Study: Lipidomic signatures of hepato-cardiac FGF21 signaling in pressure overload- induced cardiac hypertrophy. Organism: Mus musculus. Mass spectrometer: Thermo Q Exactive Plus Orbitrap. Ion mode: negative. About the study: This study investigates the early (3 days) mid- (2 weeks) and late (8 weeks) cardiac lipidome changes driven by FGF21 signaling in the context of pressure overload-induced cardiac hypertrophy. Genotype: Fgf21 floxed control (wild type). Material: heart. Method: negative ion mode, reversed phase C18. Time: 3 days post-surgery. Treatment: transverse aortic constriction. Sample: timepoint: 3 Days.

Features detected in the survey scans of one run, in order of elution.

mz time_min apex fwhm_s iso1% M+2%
277.8750 10.35 6.9e4 16 - -
358.8484 10.35 6.0e4 11 - -
840.6138 10.36 1.2e5 13 57 -
343.8536 10.36 8.1e4 13 - -
320.9983 10.36 6.5e4 24 - -
401.8814 10.38 1.5e5 11 32 -
216.8456 10.38 8.3e4 15 - -
868.6087 10.38 8.1e4 13 55 -
334.8245 10.38 6.6e4 12 - -
359.8462 10.39 1.3e5 12 - -
230.9881 10.39 6.7e4 8 - -
173.9251 10.40 1.2e5 18 - -
229.8613 10.40 1.0e5 11 - -
332.8274 10.41 1.8e5 12 - -
349.8173 10.41 8.2e4 10 - -
307.0024 10.42 7.2e4 63 - -
308.9982 10.43 1.0e5 30 - -
180.9725 10.43 7.6e4 18 - -
178.9767 10.43 6.4e4 18 - -
341.8580 10.44 2.1e5 15 - -
314.8611 10.44 9.4e4 15 - -
713.5332 10.44 7.6e4 10 - -
399.0269 10.44 6.6e4 32 - -
368.9998 10.45 9.1e4 16 - -
340.8603 10.45 7.1e4 12 - -
695.5046 10.46 1.5e5 23 - -
245.0042 10.46 9.9e4 7 - -
222.8839 10.46 9.5e4 5 - -
421.0122 10.46 7.3e4 86 - -
449.0069 10.46 5.9e4 25 - -
712.5297 10.47 1.5e5 11 - -
187.9773 10.47 8.1e4 11 - -
255.0262 10.47 7.4e4 66 - -
890.4711 10.49 1.1e5 9 - -
401.0423 10.49 6.1e4 22 - -
230.9882 10.50 7.6e4 4 - -
623.0346 10.50 6.1e4 16 - -
525.0560 10.52 6.3e4 24 - -
810.5285 10.53 7.9e4 8 - -
914.4496 10.53 6.5e4 5 - -
266.9900 10.53 6.0e4 71 - -
481.3328 10.54 7.7e4 10 - -
527.0153 10.54 7.0e4 119 - -
417.0009 10.54 6.4e4 7 - -
511.0400 10.56 9.1e4 17 - -
513.0193 10.56 7.7e4 103 - -
635.0542 10.56 6.3e4 12 - -
230.9875 10.56 6.1e4 6 - -
228.9925 10.57 6.0e4 8 - -
582.5306 10.58 1.7e5 25 - -
349.0135 10.58 9.1e4 32 - -
445.0319 10.58 7.3e4 13 - -
563.0164 10.58 6.9e4 23 - -
619.0419 10.58 6.4e4 12 - -
765.5863 10.59 2.3e5 27 - -
262.9952 10.59 1.2e5 129 - -
575.0351 10.59 7.6e4 34 - -
637.0331 10.59 6.5e4 17 - -
623.0541 10.59 6.3e4 8 - -
641.0250 10.59 6.1e4 9 - -
281.0057 10.60 7.2e4 69 - -
597.0190 10.60 6.9e4 53 - -
697.0504 10.60 6.1e4 48 - -
850.4695 10.61 1.3e5 10 - -
839.6007 10.61 1.1e5 21 - -
873.4805 10.62 2.5e5 9 - -
917.4362 10.62 1.1e5 9 - -
507.0285 10.62 8.0e4 41 - -
413.0260 10.62 7.8e4 112 - -
331.0228 10.62 6.9e4 11 - -
893.4444 10.62 6.6e4 11 81 -
317.0070 10.62 6.4e4 21 - -
297.1533 10.62 6.4e4 28 - -
775.2541 10.62 6.3e4 10 - -
918.4362 10.63 1.1e5 8 79 106
573.0376 10.63 7.9e4 96 - -
766.5896 10.63 6.7e4 25 - -
842.5329 10.64 2.5e5 16 65 -
673.0511 10.64 6.7e4 18 - -
609.0388 10.64 6.3e4 29 - -
838.5973 10.65 1.9e5 18 - -
169.0859 10.65 7.4e4 132 - -
242.9871 10.65 6.2e4 9 - -
914.4375 10.66 8.5e4 7 71 -
171.0189 10.66 6.8e4 51 - -
418.9971 10.66 5.9e4 5 - -
491.0166 10.66 5.9e4 18 - -
851.4727 10.68 6.9e4 8 - -
299.0157 10.68 6.7e4 15 - -
921.4399 10.68 6.5e4 8 - -
900.4873 10.69 1.6e5 8 74 -
267.0099 10.69 1.1e5 12 - -
222.8838 10.69 9.7e4 7 - -
613.5165 10.70 1.6e5 10 45 -
230.9877 10.70 6.6e4 7 - -
293.1763 10.71 1.1e5 46 - -
481.3331 10.71 7.5e4 13 - -
527.0522 10.71 6.7e4 12 - -
212.9974 10.72 1.1e5 13 - -
157.8997 10.72 1.0e5 5 - -
635.0542 10.72 6.9e4 9 - -
242.1761 10.72 6.8e4 18 - -
1073.4052 10.72 6.7e4 15 - -
589.0325 10.72 6.4e4 10 - -
217.0088 10.72 6.0e4 34 - -
913.4455 10.74 1.5e5 10 60 -
904.4816 10.74 1.2e5 12 50 -
245.0042 10.74 9.7e4 16 - -
301.0120 10.74 8.9e4 117 - -
803.5709 10.74 8.3e4 13 - -
535.0221 10.74 7.4e4 16 - -
565.0125 10.74 6.3e4 15 - -
571.0413 10.74 6.1e4 61 - -
1072.4045 10.76 1.1e5 12 - -
584.5268 10.76 8.3e4 8 - -
399.0269 10.76 7.0e4 22 - -
591.0285 10.76 6.2e4 63 - -
949.4907 10.77 8.4e4 9 68 -
991.4627 10.77 6.4e4 8 - -
385.0312 10.77 6.1e4 91 - -
187.9773 10.77 6.0e4 11 - -
473.2830 10.78 1.2e5 62 - -
509.0244 10.78 6.7e4 196 - -
491.0341 10.78 6.3e4 56 - -
628.5529 10.79 1.1e5 9 44 -
1037.4531 10.79 6.9e4 10 - -
1071.4056 10.79 6.9e4 18 - -
953.4856 10.80 1.6e5 9 60 -
161.8929 10.80 5.9e4 52 - -
1131.7309 10.83 8.3e4 9 73 -
547.0585 10.83 6.0e4 32 - -
1245.7073 10.84 1.6e5 9 85 47
619.0217 10.85 6.2e4 75 - -
245.0042 10.91 7.2e4 6 - -
879.5970 10.92 1.3e5 38 - -
289.0119 10.92 6.9e4 71 - -
869.6127 10.94 2.4e5 15 28 -
1235.8011 10.96 1.7e5 11 76 33
389.0060 10.96 7.3e4 125 - -
792.6045 10.97 1.5e5 21 - -
260.8992 11.00 9.5e4 47 - -
230.9882 11.00 7.9e4 10 - -
331.0031 11.00 6.1e4 48 - -
229.8613 11.03 1.4e5 42 - -
243.8993 11.05 8.3e4 18 - -
266.9900 11.05 7.1e4 121 - -
805.5809 11.06 7.3e4 36 - -
894.6251 11.07 1.2e5 14 52 -
349.8173 11.08 1.3e5 35 - -
183.9163 11.08 6.7e4 40 - -
781.5595 11.09 1.1e5 16 - -
217.8777 11.09 9.2e4 24 - -
244.8971 11.09 9.0e4 26 - -
212.9974 11.09 8.4e4 13 - -
334.8245 11.09 6.2e4 50 - -
277.8750 11.11 1.0e5 40 - -
190.8584 11.11 6.9e4 35 - -
780.5562 11.12 2.2e5 17 - -
456.8334 11.12 8.4e4 42 - -
446.8045 11.12 6.7e4 36 - -
473.8234 11.13 6.0e4 19 - -
752.5617 11.15 2.3e5 11 52 -
227.9067 11.15 7.9e4 41 - -
243.9136 11.15 7.4e4 48 - -
178.9768 11.15 6.9e4 52 - -
219.8323 11.16 1.6e5 42 - -
200.8507 11.16 1.3e5 32 - -
216.8456 11.16 9.9e4 47 - -
283.7819 11.16 9.1e4 35 - -
183.8551 11.16 7.3e4 40 - -
164.8943 11.16 6.2e4 95 - -
906.6252 11.17 1.5e5 22 66 -
804.5777 11.17 1.4e5 39 - -
322.7983 11.18 9.1e4 39 - -
925.4923 11.19 9.1e4 11 64 -
199.8638 11.19 6.6e4 47 - -
224.9980 11.19 6.3e4 168 - -
736.5206 11.19 6.2e4 10 64 -
348.9936 11.20 7.3e4 183 - -
358.8485 11.20 7.1e4 31 - -
359.8463 11.21 1.5e5 44 - -
622.5427 11.21 1.5e5 10 41 -
802.5783 11.22 7.1e4 15 - -
804.6333 11.22 5.9e4 13 - -
814.5985 11.23 1.3e5 18 - -
277.0109 11.25 6.3e4 60 - -
212.9974 11.26 1.0e5 15 - -
245.0043 11.27 8.1e4 26 - -
367.0204 11.27 7.5e4 120 - -
467.0340 11.28 6.9e4 73 - -
256.9065 11.29 1.7e5 47 - -
250.9948 11.29 1.3e5 257 - -
860.5439 11.29 1.0e5 12 53 -
222.8839 11.29 8.9e4 13 - -
230.9882 11.29 7.6e4 19 - -
365.0048 11.29 6.1e4 147 - -
217.0088 11.30 6.0e4 26 - -
702.5365 11.31 2.0e5 14 - -
413.0060 11.31 6.9e4 70 - -
840.6138 11.33 2.0e5 24 62 -
1090.4149 11.33 9.8e4 12 54 -
471.0088 11.33 6.1e4 53 - -
892.4820 11.34 2.0e5 10 53 -
340.9410 11.34 9.3e4 34 - -
849.4589 11.34 9.0e4 11 - -
295.0015 11.34 6.9e4 121 - -
917.4859 11.35 9.8e4 13 47 -
1089.4166 11.35 6.7e4 10 - -
940.4873 11.36 1.6e5 12 - -
730.5407 11.36 1.1e5 22 54 -
589.0322 11.37 5.9e4 48 - -
736.5722 11.38 9.1e4 10 - -
778.5775 11.38 6.4e4 8 - -
243.9530 11.39 1.3e5 49 - -
212.9973 11.39 1.0e5 6 - -
305.0033 11.41 6.1e4 47 - -
845.6119 11.42 1.8e5 16 - -
307.0025 11.43 7.2e4 94 - -
332.8274 11.44 1.9e5 48 - -
202.8622 11.44 7.6e4 44 - -
818.5721 11.45 1.5e5 13 61 -
161.9125 11.46 9.8e4 46 - -
866.6296 11.48 1.1e5 15 - -
245.0040 11.49 7.8e4 6 - -
563.0336 11.50 6.1e4 21 - -
818.5332 11.51 1.1e5 11 62 -
347.0139 11.51 6.7e4 28 - -
889.4458 11.52 9.2e4 10 - -
467.0142 11.52 8.1e4 67 - -
1048.4049 11.52 8.0e4 12 63 -
898.4768 11.53 1.4e5 13 - -
319.0027 11.53 9.4e4 95 - -
1047.4051 11.53 6.1e4 7 - -
967.4626 11.53 6.0e4 10 - -
230.9882 11.54 7.8e4 17 - -
195.0066 11.56 7.9e4 105 - -
315.0079 11.57 8.4e4 199 - -
310.9967 11.57 6.3e4 7 - -
297.1629 11.59 7.8e4 44 - -
212.9973 11.60 1.1e5 9 - -
951.5604 11.61 1.4e5 16 - -
245.0043 11.61 8.0e4 13 - -
665.0441 11.61 6.1e4 42 - -
481.0301 11.61 6.1e4 93 - -
743.5984 11.62 1.6e5 12 - -
793.6007 11.62 7.8e4 14 - -
932.6399 11.62 6.0e4 11 - -
563.0163 11.62 6.0e4 58 - -
927.4950 11.63 6.5e4 8 - -
539.0351 11.63 6.0e4 48 - -
917.6076 11.64 1.8e5 14 70 25
952.5593 11.65 2.5e5 16 63 -
782.5625 11.65 1.9e5 11 - -
924.4927 11.65 8.9e4 12 - -
215.0131 11.65 6.7e4 92 - -
925.4906 11.66 2.6e5 11 57 -
744.6022 11.66 9.3e4 8 - -
929.4850 11.66 7.0e4 8 - -
908.6308 11.67 1.7e5 14 - -
820.6195 11.67 7.1e4 14 - -
831.6519 11.67 7.1e4 9 - -
876.4868 11.68 2.0e5 9 68 -
871.6172 11.68 1.1e5 13 - -
788.5614 11.69 1.9e5 17 - -
743.6117 11.69 1.2e5 13 - -
212.9973 11.69 9.7e4 8 - -
183.0065 11.69 6.7e4 132 - -
281.0058 11.69 6.6e4 124 - -
220.8868 11.70 2.6e5 5 - -
222.8839 11.70 1.7e5 7 - -
657.0566 11.71 6.4e4 72 - -
789.5651 11.74 9.4e4 18 - -
245.0041 11.75 6.8e4 4 - -
230.9881 11.76 7.4e4 11 - -
802.5778 11.78 9.6e4 11 - -
817.6172 11.80 1.4e5 18 41 -
605.0439 11.80 6.2e4 62 - -
385.0114 11.82 6.4e4 168 - -
702.5457 11.83 1.8e5 20 42 -
920.5709 11.83 6.0e4 14 - -
301.9560 11.84 1.6e5 23 - -
216.8455 11.84 8.6e4 18 - -
955.5229 11.86 1.3e5 14 64 -
358.8484 11.87 8.5e4 21 - -
334.8244 11.88 8.1e4 23 - -
230.9870 11.88 6.7e4 13 - -
349.8174 11.88 6.4e4 18 - -
229.8613 11.89 1.5e5 16 - -
219.8323 11.89 9.2e4 14 - -
264.9910 11.89 7.4e4 159 - -
954.5241 11.89 6.4e4 15 - -
343.0029 11.89 6.0e4 27 - -
287.9040 11.90 2.4e5 15 28 -
173.9251 11.90 1.8e5 25 - -
401.8813 11.90 1.6e5 11 - -
222.9995 11.90 1.3e5 154 - -
200.8505 11.90 8.5e4 11 - -
183.8551 11.90 7.4e4 17 - -
332.8274 11.91 2.1e5 24 - -
818.5720 11.91 1.6e5 23 - -
245.0040 11.91 8.1e4 7 - -
359.8462 11.92 1.4e5 20 - -
243.9135 11.92 7.5e4 21 - -
322.7983 11.92 7.2e4 16 - -
456.8333 11.92 6.0e4 18 - -
212.9973 11.93 8.9e4 6 - -
794.5728 11.93 6.8e4 11 - -
331.8295 11.93 6.8e4 30 - -
230.9881 11.94 7.6e4 14 - -
356.9082 11.95 6.3e4 74 - -
819.5755 11.98 9.9e4 20 - -
212.9972 11.99 8.6e4 3 - -
178.9767 11.99 8.2e4 100 - -
245.0041 11.99 7.6e4 7 - -
220.9838 12.01 8.1e4 162 - -
343.8534 12.02 1.3e5 51 - -
206.9720 12.02 1.1e5 79 - -
182.9864 12.02 7.7e4 165 - -
575.0531 12.03 6.1e4 113 - -
459.0280 12.06 6.7e4 116 - -
219.0045 12.07 6.4e4 110 - -
826.4707 12.08 1.0e5 13 - -
212.9973 12.08 9.6e4 6 - -
615.0462 12.08 6.2e4 63 - -
875.4744 12.09 1.8e5 12 50 -
154.9914 12.09 9.8e4 55 - -
754.5678 12.09 9.8e4 12 - -
298.8658 12.09 6.7e4 50 - -
377.0049 12.09 5.9e4 36 - -
729.5543 12.10 7.8e4 14 - -
336.9936 12.10 7.6e4 145 - -
313.0124 12.10 6.3e4 122 - -
858.6700 12.11 6.2e4 9 - -
477.0184 12.11 6.0e4 115 - -
629.0253 12.12 6.3e4 32 - -
245.0042 12.13 8.6e4 10 - -
367.0043 12.13 6.5e4 67 - -
363.0096 12.14 7.1e4 197 - -
756.5561 12.15 1.6e5 13 59 -
230.9882 12.15 7.5e4 6 - -
836.6206 12.15 6.9e4 28 - -
212.9973 12.17 1.0e5 9 - -
543.0467 12.17 8.1e4 181 - -
559.0217 12.17 7.3e4 27 - -
481.0131 12.17 7.0e4 30 - -
255.0062 12.17 6.6e4 183 - -
849.5989 12.17 6.4e4 21 - -
303.0076 12.18 7.9e4 241 - -
340.8602 12.19 1.5e5 29 - -
900.5963 12.19 1.2e5 24 - -
978.5753 12.19 7.2e4 14 70 -
319.0391 12.19 6.2e4 62 - -
619.0215 12.19 6.1e4 32 - -
946.5860 12.20 1.3e5 26 64 31
187.9772 12.20 1.2e5 21 - -
415.0020 12.20 6.4e4 33 - -
982.5400 12.22 1.7e5 27 - -
980.5398 12.23 1.6e5 30 - -
693.0379 12.23 6.4e4 15 - -
901.5993 12.23 6.0e4 29 - -
220.8868 12.24 1.8e5 7 - -
222.8839 12.24 1.5e5 4 - -
197.0023 12.25 1.0e5 215 - -
329.0035 12.25 6.4e4 14 - -
245.0042 12.26 7.9e4 9 - -
401.0424 12.26 7.0e4 121 - -
221.0038 12.26 6.7e4 151 - -
285.0170 12.26 6.5e4 66 - -
983.5409 12.27 7.4e4 27 - -
313.8632 12.28 6.0e4 48 - -
822.5807 12.29 8.7e4 21 - -
205.0086 12.29 8.2e4 200 - -
230.9880 12.29 7.7e4 5 - -
489.0378 12.29 6.1e4 7 - -
461.0436 12.29 6.0e4 55 - -
212.9973 12.30 1.0e5 6 - -
353.0246 12.30 9.2e4 169 - -
180.9724 12.30 8.4e4 55 - -
253.0105 12.30 6.8e4 56 - -
623.0346 12.30 6.0e4 66 - -
678.5299 12.31 1.9e5 11 36 -
628.5360 12.31 1.3e5 11 - -
209.0037 12.31 1.2e5 105 - -
790.5674 12.31 1.1e5 13 - -
772.5877 12.31 7.8e4 9 - -
338.9891 12.31 6.0e4 18 - -
274.9961 12.32 7.1e4 165 - -
164.9957 12.32 6.9e4 225 - -
943.5012 12.32 6.4e4 12 - -
726.5259 12.33 1.1e5 9 - -
431.0329 12.33 6.1e4 141 - -
229.0090 12.34 9.3e4 155 - -
314.8611 12.36 1.1e5 20 - -
600.5136 12.37 6.0e4 9 - -
627.5325 12.38 2.6e5 11 - -
212.9973 12.39 9.2e4 6 - -
210.9161 12.39 6.3e4 40 - -
317.0039 12.39 6.0e4 23 - -
768.5562 12.41 1.5e5 12 42 -
176.9971 12.41 1.1e5 55 - -
